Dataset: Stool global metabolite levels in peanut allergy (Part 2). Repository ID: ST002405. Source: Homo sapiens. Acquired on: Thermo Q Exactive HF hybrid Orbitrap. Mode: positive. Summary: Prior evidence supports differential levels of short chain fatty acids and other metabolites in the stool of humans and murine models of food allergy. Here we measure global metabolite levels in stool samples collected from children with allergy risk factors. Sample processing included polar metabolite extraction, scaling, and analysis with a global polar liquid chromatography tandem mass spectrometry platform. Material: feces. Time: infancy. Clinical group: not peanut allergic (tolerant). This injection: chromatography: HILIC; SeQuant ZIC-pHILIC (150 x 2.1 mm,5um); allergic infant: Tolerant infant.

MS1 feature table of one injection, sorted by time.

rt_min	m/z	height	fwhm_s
3.85	227.139	8.3e5	32
3.85	209.117	5.4e5	33
3.85	302.149	3.2e5	19
3.85	86.097	2.6e5	34
3.85	259.166	1.9e5	23
3.85	144.983	1.7e5	7
3.85	178.086	1.7e5	32
3.85	173.087	1.6e5	21
3.85	290.146	1.4e5	19
3.85	228.123	1.4e5	39
3.88	357.239	7.7e5	15
3.88	170.075	4.4e5	15
3.88	312.193	2.9e5	33
3.88	240.160	2.6e5	12
3.88	103.087	2.6e5	18
3.88	152.017	2.6e5	9
3.88	142.087	2.4e5	18
3.88	183.092	2.3e5	16
3.88	256.117	2.0e5	12
3.88	472.365	1.8e5	18
3.88	347.244	1.8e5	43
3.88	207.113	1.5e5	15
3.88	174.126	1.3e5	27
3.88	269.150	1.2e5	27
3.91	323.159	7.9e5	56
3.91	211.133	5.1e5	56
3.91	364.269	4.5e5	21
3.91	219.113	4.4e5	18
3.91	352.174	2.2e5	31
3.91	484.315	1.8e5	21
3.91	173.169	1.7e5	21
3.91	196.126	1.6e5	16
3.91	213.099	1.5e5	18
3.91	232.117	1.4e5	33
3.91	253.189	1.4e5	21
3.91	470.228	1.4e5	20
3.91	255.116	1.2e5	23
3.93	323.161	7.6e5	48
3.93	171.113	6.3e5	49
3.93	239.139	5.9e5	20
3.93	131.118	4.3e5	25
3.93	210.124	4.0e5	25
3.93	193.097	3.6e5	25
3.93	156.102	3.4e5	26
3.93	110.060	2.8e5	11
3.93	208.097	2.2e5	43
3.93	245.187	2.1e5	10
3.93	164.071	2.1e5	36
3.93	258.149	2.0e5	5
3.93	281.106	2.0e5	24
3.93	152.104	1.9e5	10
3.93	472.362	1.9e5	33
3.93	271.175	1.6e5	16
3.93	354.286	1.6e5	14
3.97	236.092	1.9e5	20
3.97	248.150	1.9e5	14
3.97	210.076	1.7e5	25
3.97	266.149	1.6e5	33
3.97	165.103	1.4e5	21
3.97	258.134	1.3e5	29
3.97	230.146	1.2e5	25
4.00	298.175	8.5e5	48
4.00	254.076	6.1e5	10
4.00	256.169	3.4e5	21
4.00	212.140	2.8e5	25
4.00	484.311	2.3e5	23
4.00	182.082	2.2e5	43
4.00	144.983	2.1e5	14
4.00	152.037	1.8e5	14
4.00	335.159	1.6e5	16
4.00	659.412	1.6e5	31
4.00	146.082	1.4e5	13
4.00	403.238	1.4e5	22
4.02	211.108	8.3e5	18
4.02	224.139	4.8e5	26
4.02	100.058	4.6e5	8
4.02	236.185	3.7e5	29
4.02	348.204	2.8e5	47
4.02	208.097	2.0e5	13
4.02	369.224	1.9e5	7
4.02	72.081	1.7e5	18
4.02	300.338	1.7e5	20
4.02	236.111	1.5e5	12
4.02	431.230	1.2e5	14
4.05	327.201	7.0e5	27
4.05	201.124	5.9e5	59
4.05	254.224	5.8e5	22
4.05	654.460	5.7e5	25
4.05	196.097	3.0e5	33
4.05	252.135	2.6e5	23
4.05	470.297	2.5e5	34
4.05	352.177	2.4e5	32
4.05	251.138	2.1e5	15
4.05	391.209	2.0e5	47
4.05	244.155	1.7e5	17
4.05	290.148	1.5e5	19
4.05	274.176	1.5e5	8
4.05	105.043	1.3e5	12
4.05	218.102	1.2e5	23
4.08	307.165	5.3e5	32
4.08	130.087	4.7e5	20
4.08	135.102	4.0e5	19
4.08	213.091	2.9e5	34
4.08	142.087	2.8e5	14
4.08	348.180	2.8e5	22
4.08	324.190	2.5e5	48
4.08	231.134	2.1e5	26
4.08	299.179	1.8e5	15
4.08	369.212	1.6e5	13
4.08	271.177	1.6e5	11
4.08	322.178	1.4e5	25
4.08	252.124	1.4e5	25
4.08	100.113	1.3e5	8
4.10	100.094	8.0e5	10
4.10	246.171	4.3e5	29
4.10	141.102	4.1e5	13
4.10	410.327	3.2e5	13
4.10	259.108	3.0e5	30
4.10	360.193	2.6e5	65
4.10	353.217	2.4e5	14
4.10	482.295	2.4e5	31
4.10	213.090	1.9e5	17
4.10	240.124	1.6e5	20
4.10	256.170	1.6e5	12
4.10	185.118	1.3e5	13
4.10	196.116	1.3e5	24
4.13	259.107	3.7e5	20
4.13	200.092	2.4e5	10
4.13	126.022	1.6e5	23
4.13	353.220	1.5e5	6
4.13	100.112	1.5e5	15
4.13	198.113	1.5e5	37
4.16	110.060	5.6e5	20
4.16	254.078	5.0e5	32
4.16	245.150	3.5e5	29
4.16	194.082	2.6e5	15
4.16	388.188	2.2e5	17
4.16	408.311	1.9e5	24
4.16	244.118	1.7e5	11
4.19	224.140	3.4e5	17
4.19	104.071	3.2e5	33
4.19	101.073	3.0e5	13
4.19	265.116	1.4e5	18
4.21	427.326	8.5e5	18
4.21	100.059	7.5e5	11
4.21	141.103	4.3e5	8
4.21	244.138	2.0e5	18
4.21	659.417	1.4e5	15
4.21	274.175	1.2e5	12
4.23	135.102	4.0e5	8
4.23	211.108	3.3e5	15
4.23	206.085	2.8e5	8
4.23	410.329	1.3e5	12
4.23	233.103	1.2e5	7
4.25	298.176	7.1e5	39
4.25	168.114	5.3e5	26
4.25	249.127	2.6e5	13
4.25	133.097	1.3e5	21
4.25	264.143	1.3e5	18
4.25	252.124	1.3e5	6
4.25	99.839	1.3e5	8
4.27	295.164	3.1e5	58
4.27	118.063	1.6e5	12
4.27	271.164	1.6e5	14
4.27	324.162	1.5e5	53
4.27	369.213	1.4e5	15
4.27	125.071	1.2e5	19
4.30	151.033	4.0e5	12
4.32	307.166	4.7e5	25
4.32	259.109	2.3e5	10
4.32	198.059	1.9e5	14
4.32	233.104	1.5e5	7
4.32	276.145	1.4e5	21
4.34	181.097	5.9e5	22
4.34	167.082	3.5e5	22
4.34	182.082	2.0e5	17
4.34	154.087	1.5e5	19
4.34	232.119	1.4e5	27
4.34	299.232	1.2e5	14
4.37	142.087	3.8e5	18
4.37	140.034	3.4e5	14
4.37	245.095	2.8e5	14
4.37	116.053	2.7e5	22
4.37	180.102	2.5e5	20
4.37	249.127	2.4e5	11
4.37	227.128	2.3e5	28
4.37	126.022	2.2e5	17
4.37	134.082	2.2e5	10
4.37	340.207	2.0e5	23
4.37	216.124	1.8e5	8
4.37	269.174	1.8e5	27
4.37	312.193	1.6e5	10
4.37	607.314	1.3e5	11
4.37	204.069	1.2e5	37
4.37	345.144	1.2e5	14
4.39	213.124	8.5e5	34
4.39	96.045	7.5e5	14
4.39	168.114	4.2e5	8
4.39	169.097	2.6e5	22
4.39	295.166	2.5e5	51
